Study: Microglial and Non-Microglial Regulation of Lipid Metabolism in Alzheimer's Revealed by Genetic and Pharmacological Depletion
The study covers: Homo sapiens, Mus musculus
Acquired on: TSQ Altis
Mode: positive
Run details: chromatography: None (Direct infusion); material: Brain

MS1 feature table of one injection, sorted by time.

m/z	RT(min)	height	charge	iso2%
685.7	0.81	3.9e5	-	-
711.3	0.82	1.2e6	-	-
555.0	0.82	5.8e5	-	-
842.3	0.82	5.0e5	-	-
508.0	0.82	4.3e5	-	-
561.2	0.82	4.0e5	-	-
553.9	0.82	3.9e5	-	-
634.8	0.83	6.7e5	-	-
635.8	0.83	6.7e5	-	-
525.6	0.83	5.2e5	-	-
943.6	0.83	4.0e5	-	-
956.8	0.83	3.9e5	-	-
882.4	0.83	3.8e5	-	-
692.1	0.84	6.0e5	-	-
728.5	0.84	4.7e5	-	-
868.1	0.84	4.0e5	-	-
780.7	0.84	1.1e6	-	-
550.8	0.84	8.2e5	-	-
928.6	0.84	4.5e5	-	-
620.8	0.84	4.4e5	-	-
661.8	0.84	4.3e5	-	-
604.5	0.84	4.2e5	-	-
902.6	0.84	4.0e5	-	-
753.4	0.85	9.1e5	-	-
507.0	0.85	4.7e5	-	-
951.6	0.85	4.6e5	-	-
603.2	0.85	4.3e5	-	-
874.5	0.85	4.2e5	-	-
825.6	0.85	4.2e5	-	-
583.0	0.85	4.1e5	-	-
870.3	0.85	4.0e5	-	-
629.6	0.86	5.8e5	-	-
678.6	0.86	4.9e5	-	-
876.5	0.86	4.7e5	-	-
576.7	0.86	4.4e5	-	-
510.7	0.86	4.3e5	-	-
875.6	0.86	4.2e5	-	-
676.4	0.86	4.1e5	-	-
873.9	0.86	3.9e5	-	-
625.3	0.87	4.6e5	-	-
614.2	0.87	4.2e5	-	-
732.6	0.87	4.2e5	-	-
879.7	0.87	4.0e5	-	-
706.8	0.87	3.9e5	-	-
930.4	0.88	6.8e5	-	-
778.7	0.88	6.4e5	-	-
847.5	0.88	5.6e5	-	-
553.3	0.88	5.2e5	-	-
776.9	0.88	5.1e5	-	-
605.5	0.88	4.6e5	-	-
691.9	0.88	4.1e5	-	-
708.9	0.88	4.0e5	-	-
895.5	0.88	4.0e5	-	-
860.9	0.88	3.8e5	-	-
696.4	0.89	1.2e6	-	-
509.3	0.89	5.8e5	-	-
596.8	0.89	4.9e5	-	-
653.3	0.89	4.7e5	-	-
538.5	0.89	4.4e5	-	-
616.5	0.89	4.3e5	-	-
631.7	0.89	4.2e5	-	-
886.9	0.89	4.0e5	-	-
932.5	0.89	4.0e5	-	-
612.8	0.89	3.9e5	-	-
921.0	0.89	3.9e5	-	-
509.0	0.90	9.3e5	-	-
910.4	0.90	5.7e5	-	-
909.5	0.90	5.2e5	-	-
511.5	0.90	4.8e5	-	-
663.8	0.90	4.4e5	-	-
589.0	0.90	4.2e5	-	-
613.5	0.90	6.1e5	-	-
621.3	0.90	5.9e5	-	-
594.8	0.90	5.8e5	-	-
592.9	0.90	5.5e5	-	-
886.2	0.90	4.4e5	-	-
664.7	0.90	4.3e5	-	-
887.4	0.90	4.3e5	-	-
623.7	0.90	3.9e5	-	-
673.2	0.90	3.9e5	-	-
575.2	0.91	7.9e5	-	-
661.5	0.91	6.2e5	-	-
854.2	0.91	5.0e5	-	-
809.3	0.91	5.0e5	-	-
830.0	0.91	4.9e5	-	-
639.3	0.91	4.7e5	-	-
747.8	0.91	4.5e5	-	-
852.2	0.91	4.4e5	-	-
731.8	0.91	4.3e5	-	-
519.1	0.91	4.2e5	-	-
618.0	0.91	4.1e5	-	-
916.4	0.91	4.0e5	-	-
885.5	0.92	6.7e5	1	-
837.0	0.92	4.8e5	-	-
892.8	0.92	4.0e5	-	-
754.2	0.93	1.0e6	-	-
599.0	0.93	8.4e5	-	-
832.3	0.93	6.6e5	1	-
602.4	0.93	4.9e5	-	-
948.7	0.93	4.6e5	-	-
